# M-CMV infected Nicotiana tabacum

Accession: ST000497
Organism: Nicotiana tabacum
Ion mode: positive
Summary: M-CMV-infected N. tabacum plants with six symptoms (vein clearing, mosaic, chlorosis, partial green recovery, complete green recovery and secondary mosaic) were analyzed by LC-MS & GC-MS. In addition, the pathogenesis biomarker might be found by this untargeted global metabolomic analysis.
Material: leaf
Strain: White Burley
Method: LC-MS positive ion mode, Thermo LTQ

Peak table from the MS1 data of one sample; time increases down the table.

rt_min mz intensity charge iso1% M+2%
0.62 792.8 1.1e4 - - -
0.62 950.3 1.0e4 - - -
0.62 112.0 4.9e4 - - -
0.62 594.7 4.6e4 - - -
0.62 358.9 3.7e4 - - -
0.62 694.7 3.4e4 - - -
0.62 610.8 3.3e4 - - -
0.62 778.6 3.0e4 1 37 -
0.62 921.6 2.6e4 1 67 -
0.62 753.8 2.4e4 - - -
0.62 780.8 2.0e4 - - -
0.62 811.6 1.5e4 - - -
0.62 930.6 1.4e4 - - -
0.62 871.9 1.3e4 - - -
0.62 428.4 1.2e4 - - -
0.62 662.7 1.2e4 - - -
0.63 878.5 5.2e4 1 61 -
0.63 275.0 5.0e4 - - -
0.63 510.9 4.5e4 1 20 -
0.63 442.8 4.4e4 - - -
0.63 343.0 4.4e4 - - -
0.63 716.7 3.5e4 - - -
0.63 678.6 3.1e4 - - -
0.63 963.7 3.1e4 1 68 -
0.63 762.5 2.9e4 - - -
0.63 798.6 2.4e4 1 82 -
0.63 444.9 2.3e4 - - -
0.63 585.7 2.1e4 - - -
0.63 612.8 2.0e4 - - -
0.63 837.7 2.0e4 - - -
0.63 668.7 2.0e4 - - -
0.63 634.8 1.7e4 - - -
0.63 948.6 1.6e4 1 53 -
0.63 989.6 1.4e4 1 70 -
0.63 428.9 1.1e4 - - -
0.63 578.9 1.0e4 - - -
0.64 526.7 5.9e4 1 20 -
0.64 880.5 5.5e4 1 29 -
0.64 191.0 5.3e4 - - -
0.64 630.7 4.7e4 - - -
